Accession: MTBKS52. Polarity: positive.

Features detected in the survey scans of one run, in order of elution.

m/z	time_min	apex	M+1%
626.144	3.92	9.1e0	-
666.088	3.92	4.0e1	-
447.096	3.92	2.3e1	-
628.165	3.92	1.6e1	-
645.152	3.92	1.5e1	-
434.282	3.92	1.5e1	-
696.059	3.92	1.3e1	-
633.144	3.93	5.1e1	-
545.038	3.93	3.1e1	-
659.148	3.93	1.3e1	-
663.077	3.94	2.0e1	-
112.020	3.94	1.2e1	-
332.220	3.95	1.1e1	-
111.992	3.96	9.3e0	-
757.218	3.97	3.4e1	-
640.275	3.97	2.7e1	-
130.010	3.97	1.5e1	-
177.059	3.97	9.1e0	-
337.061	4.01	4.6e1	-
102.019	4.01	1.3e1	-
186.963	4.02	3.3e1	-
610.258	4.02	2.7e1	-
191.148	4.02	2.2e1	-
632.292	4.02	1.5e1	-
111.020	4.03	3.1e1	-
115.966	4.03	1.7e1	-
143.963	4.03	1.2e1	-
653.823	4.03	1.4e1	-
110.021	4.03	1.3e1	-
664.081	4.05	5.1e1	-
591.618	4.05	5.1e1	-
330.550	4.05	3.4e1	-
310.045	4.05	1.5e1	-
603.106	4.06	2.3e1	-
900.663	4.06	2.2e1	-
529.134	4.06	2.1e1	-
708.071	4.06	2.0e1	-
1294.205	4.08	3.1e1	-
1521.294	4.08	1.7e1	-
677.125	4.08	2.1e1	-
731.062	4.09	4.9e1	-
612.164	4.09	1.6e1	-
151.041	4.12	4.8e1	-
159.970	4.12	1.0e1	-
272.533	4.12	9.1e0	-
773.190	4.15	3.7e1	-
691.663	4.15	1.4e1	-
330.559	4.15	1.2e1	-
547.145	4.16	3.7e1	-
610.272	4.16	3.2e1	-
158.007	4.16	2.0e1	-
102.018	4.16	1.3e1	-
130.970	4.17	5.1e1	-
169.980	4.17	1.6e1	-
100.511	4.19	8.6e0	-
181.057	4.19	4.4e1	-
159.106	4.19	2.0e1	-
111.986	4.19	1.0e1	-
112.018	4.21	1.9e1	-
172.001	4.21	9.8e0	-
112.961	4.22	1.0e1	-
581.156	4.22	1.0e1	-
655.193	4.23	3.0e1	-
186.961	4.23	3.0e1	-
114.975	4.23	1.1e1	-
237.194	4.24	2.7e1	-
596.933	4.28	3.9e1	-
633.125	4.28	2.4e1	50
694.103	4.28	1.4e1	-
738.085	4.28	1.4e1	-
529.047	4.29	3.3e1	-
536.240	4.30	3.4e1	-
945.647	4.30	1.7e1	-
159.971	4.32	1.0e1	-
156.970	4.34	1.1e1	-
593.157	4.34	1.0e1	-
141.964	4.35	4.1e1	-
186.960	4.35	3.0e1	-
158.006	4.35	2.7e1	-
130.008	4.35	1.4e1	-
102.016	4.35	9.1e0	-
171.998	4.35	1.4e1	-
114.974	4.36	1.5e1	-
169.983	4.36	1.1e1	-
172.003	4.37	8.1e0	-
130.015	4.38	1.2e1	-
179.076	4.39	3.3e1	-
536.238	4.39	2.2e1	-
147.048	4.39	2.1e1	-
197.089	4.40	1.5e1	-
149.955	4.40	1.0e1	-
629.183	4.41	5.0e1	-
130.974	4.41	4.5e1	-
340.053	4.41	2.9e1	-
801.196	4.41	2.1e1	-
842.142	4.41	1.4e1	-
647.168	4.42	4.9e1	-
1304.284	4.42	4.8e1	-
657.175	4.42	2.3e1	-
840.128	4.42	2.0e1	-
768.101	4.42	1.5e1	-
990.666	4.42	9.1e0	-
678.596	4.43	1.2e1	-
177.060	4.43	1.0e1	-
535.150	4.45	5.3e1	-
110.020	4.46	1.3e1	-
804.440	4.47	1.3e1	-
169.983	4.47	9.1e0	-
611.160	4.48	1.3e1	-
139.030	4.48	1.0e1	-
159.971	4.48	9.1e0	-
737.072	4.49	2.0e1	-
737.424	4.50	1.5e1	-
801.232	4.51	3.5e1	-
514.913	4.52	1.8e1	-
130.011	4.52	1.5e1	-
565.166	4.52	2.4e1	-
169.979	4.52	1.1e1	-
715.147	4.53	5.1e1	-
279.173	4.53	3.1e1	-
186.963	4.54	3.0e1	-
115.966	4.54	1.4e1	-
145.935	4.54	1.2e1	-
757.206	4.57	4.9e1	-
787.208	4.59	4.6e1	-
788.222	4.59	2.2e1	-
112.016	4.59	1.7e1	-
112.961	4.59	1.1e1	-
186.959	4.60	3.7e1	-
595.176	4.60	3.3e1	-
102.015	4.61	1.4e1	-
145.930	4.61	1.2e1	-
169.982	4.61	1.0e1	-
581.151	4.62	3.1e1	-
156.972	4.63	1.0e1	-
669.177	4.64	4.7e1	-
577.163	4.64	1.3e1	-
137.062	4.65	3.0e1	-
543.192	4.65	2.9e1	-
559.169	4.65	1.8e1	-
593.148	4.66	3.4e1	32
609.194	4.66	1.6e1	-
759.209	4.67	2.5e1	-
332.024	4.68	1.1e1	-
577.151	4.68	1.5e1	-
289.996	4.69	1.9e1	-
117.939	4.69	1.1e1	-
110.020	4.70	1.5e1	-
100.510	4.70	1.3e1	-
111.985	4.71	1.7e1	-
111.023	4.74	3.7e1	-
735.877	4.74	9.1e0	-
111.021	4.74	4.9e1	-
111.988	4.74	1.4e1	-
130.015	4.75	1.6e1	-
480.124	4.76	2.9e1	-
344.259	4.76	1.6e1	-
159.973	4.76	1.1e1	-
577.148	4.79	2.3e1	-
171.996	4.79	1.3e1	-
128.956	4.79	4.9e1	-
595.177	4.79	2.1e1	-
154.987	4.80	1.4e1	-
158.006	4.81	3.2e1	-
186.960	4.81	3.2e1	-
130.011	4.81	1.0e1	-
145.936	4.83	9.1e0	-
758.028	4.84	2.5e1	45
111.986	4.84	1.6e1	-
1135.204	4.84	1.2e1	-
113.966	4.85	3.8e1	-
856.159	4.85	2.4e1	-
624.281	4.85	1.9e1	-
800.206	4.85	3.2e1	-
678.101	4.85	3.0e1	-
1541.460	4.85	1.2e1	-
139.029	4.85	1.0e1	-
813.192	4.86	3.1e1	-
577.156	4.86	2.0e1	-
825.633	4.86	1.2e1	-
159.973	4.86	1.0e1	-
793.202	4.87	3.5e1	-
1595.341	4.87	2.7e1	-
1594.360	4.87	2.7e1	-
826.149	4.88	3.3e1	-
413.067	4.88	2.7e1	53
414.077	4.88	2.3e1	-
112.019	4.88	1.8e1	-
785.199	4.88	1.6e1	-
914.122	4.88	1.2e1	-
625.174	4.90	2.3e1	-
595.164	4.90	2.1e1	-
130.972	4.91	4.7e1	-
348.091	4.91	1.3e1	-
301.081	4.93	2.9e1	-
102.013	4.93	1.1e1	-
596.282	4.95	1.5e1	40
100.510	4.95	1.4e1	-
154.996	4.95	1.4e1	-
207.068	4.96	3.6e1	-
355.130	4.96	2.2e1	-
143.968	4.97	1.0e1	-
671.184	4.98	4.3e1	-
624.287	4.98	1.1e1	-
347.084	4.99	2.9e1	-
171.999	4.99	1.2e1	-
111.987	5.00	2.4e1	-
594.274	5.01	3.9e1	-
100.513	5.01	9.1e0	-
569.317	5.02	3.0e1	83
139.994	5.02	1.1e1	-
565.152	5.02	8.4e0	-
117.935	5.03	1.0e1	-
143.961	5.04	9.6e0	-
141.963	5.05	3.5e1	-
655.195	5.05	3.5e1	-
110.019	5.05	1.8e1	-
186.962	5.06	4.2e1	-
145.935	5.07	1.5e1	-
114.973	5.08	1.8e1	-
347.079	5.09	3.4e1	-
509.137	5.09	2.5e1	-
117.940	5.09	8.1e0	-
478.113	5.10	1.1e1	-
117.963	5.10	1.1e1	-
127.045	5.10	9.1e0	-
143.042	5.10	9.1e0	-
156.976	5.11	1.0e1	-
112.015	5.12	2.0e1	-
552.253	5.12	1.6e1	-
102.017	5.12	1.4e1	-
595.181	5.12	3.8e1	-
787.217	5.12	1.1e1	-
838.407	5.13	1.2e1	167
139.026	5.14	9.1e0	-
159.966	5.16	1.0e1	-
141.963	5.17	3.2e1	-
639.200	5.17	3.1e1	-
115.971	5.18	1.6e1	-
112.018	5.20	2.2e1	-
169.983	5.21	1.6e1	-
100.511	5.21	1.1e1	-
550.235	5.22	8.8e0	-
416.270	5.23	1.2e1	-
105.033	5.23	1.8e1	-
857.188	5.26	1.2e1	-
171.999	5.26	1.2e1	-
112.961	5.27	1.0e1	-
186.962	5.28	3.2e1	-
158.005	5.28	2.6e1	-
592.058	5.29	5.0e1	-
522.258	5.29	4.4e1	26
1040.177	5.29	2.7e1	-
830.196	5.29	2.6e1	-
633.083	5.30	2.3e1	-
590.089	5.30	2.2e1	-
589.093	5.31	2.3e1	-
831.205	5.32	1.0e1	-
114.974	5.34	1.0e1	-
424.120	5.34	1.0e1	-
128.957	5.34	4.7e1	-
169.984	5.34	1.4e1	-
102.016	5.34	1.4e1	-
186.965	5.35	3.7e1	-
191.148	5.35	3.0e1	-
195.142	5.35	2.6e1	-
801.231	5.35	1.1e1	-
145.938	5.36	1.1e1	-
115.967	5.38	1.3e1	-
111.987	5.39	3.0e1	-
169.984	5.43	1.8e1	-
659.207	5.46	3.3e1	-
145.936	5.46	1.5e1	-
156.974	5.49	1.1e1	-
744.225	5.50	4.4e1	-
141.964	5.50	3.2e1	-
112.965	5.50	1.1e1	-
171.999	5.50	1.3e1	-
139.029	5.50	8.1e0	-
111.984	5.52	2.5e1	-
755.262	5.52	2.2e1	-
139.990	5.52	1.4e1	-
149.956	5.52	9.1e0	-
158.005	5.53	2.5e1	-
671.216	5.53	2.0e1	-
177.058	5.53	1.3e1	-
117.937	5.53	8.1e0	-
736.233	5.54	1.2e1	-
119.053	5.55	1.0e1	-
112.016	5.57	2.3e1	-
100.510	5.59	1.5e1	-
154.998	5.60	1.4e1	-
114.970	5.60	1.1e1	-
130.015	5.61	1.5e1	-
111.521	5.61	1.0e1	-
140.964	5.62	9.1e0	-
659.201	5.64	5.0e1	47
719.232	5.65	4.3e1	26
171.992	5.65	9.5e0	-
143.046	5.66	9.1e0	-
112.959	5.68	1.4e1	-
130.012	5.68	1.0e1	-
115.968	5.69	1.7e1	-
159.970	5.69	1.7e1	-
405.126	5.70	2.3e1	-
493.143	5.72	1.8e1	-
143.963	5.72	1.2e1	-
117.941	5.72	1.1e1	-
169.982	5.73	1.7e1	-
145.933	5.73	1.7e1	-
117.938	5.73	8.9e0	-
772.219	5.74	2.3e1	-
111.988	5.74	2.1e1	-
112.964	5.74	1.3e1	-
158.008	5.76	3.4e1	-
213.152	5.77	3.7e1	-
114.972	5.78	1.3e1	-
241.889	5.78	1.1e1	-
102.014	5.78	1.7e1	-
330.086	5.79	1.2e1	-
579.137	5.81	5.3e1	-
158.007	5.81	2.5e1	-
111.982	5.81	1.8e1	-
156.970	5.81	1.4e1	-
172.000	5.82	1.6e1	-
111.520	5.84	1.0e1	-
110.020	5.85	2.1e1	-
165.029	5.85	1.6e1	-
139.991	5.86	1.3e1	-
114.968	5.86	9.5e0	-
141.963	5.87	4.4e1	-
831.246	5.90	1.3e1	-
182.974	5.92	1.3e1	-
102.016	5.92	1.1e1	-
358.152	5.93	3.6e1	-
115.967	5.94	1.9e1	-
689.210	5.94	1.8e1	-
111.523	5.94	9.1e0	-
126.959	5.94	8.1e0	-
169.984	5.96	1.3e1	-
236.940	5.96	1.1e1	-
1708.228	5.97	2.9e1	-
145.935	5.97	1.5e1	-
159.969	5.99	1.3e1	-
102.014	6.00	1.2e1	-
211.140	6.00	1.0e1	-
158.005	6.02	2.8e1	-
154.998	6.02	1.3e1	-
130.012	6.04	1.7e1	-
631.166	6.04	1.1e1	-
1279.075	6.04	9.1e0	-
156.968	6.05	1.7e1	-
100.511	6.05	1.2e1	-
139.988	6.05	1.1e1	-
143.967	6.06	1.1e1	-
775.209	6.07	2.0e1	-
660.203	6.07	1.0e1	-
169.982	6.09	1.4e1	-
159.973	6.09	1.2e1	-
1048.174	6.10	8.3e0	-
671.191	6.11	1.9e1	-
111.985	6.14	2.3e1	-
159.969	6.14	1.2e1	-
182.997	6.17	1.1e1	-
145.933	6.18	1.4e1	-
111.990	6.20	1.9e1	-
171.994	6.20	1.3e1	-
156.978	6.21	1.4e1	-
823.350	6.22	2.1e1	-
557.167	6.23	2.5e1	-
184.975	6.23	9.1e0	-
156.966	6.24	1.0e1	-
169.985	6.27	2.0e1	-
115.970	6.27	1.6e1	-
159.974	6.28	1.3e1	-
130.013	6.28	1.2e1	-
689.210	6.29	3.8e1	-
430.130	6.31	4.2e1	-
158.007	6.31	2.6e1	-
143.041	6.31	9.1e0	-
179.146	6.33	2.4e1	-
481.313	6.33	1.8e1	-
669.181	6.36	2.8e1	-
111.984	6.36	2.1e1	-
169.980	6.37	1.6e1	-
130.009	6.37	1.5e1	-
139.988	6.38	1.3e1	-
303.888	6.38	9.7e0	-
258.886	6.38	9.1e0	-
102.017	6.39	1.2e1	-
778.238	6.40	2.6e1	-
556.167	6.40	2.3e1	-
143.960	6.40	1.0e1	-
803.213	6.41	1.6e1	-
255.218	6.41	1.3e1	-
112.959	6.42	9.1e0	-
126.966	6.43	8.7e0	-
177.062	6.43	1.6e1	-
111.987	6.45	2.6e1	-
159.974	6.45	1.2e1	-
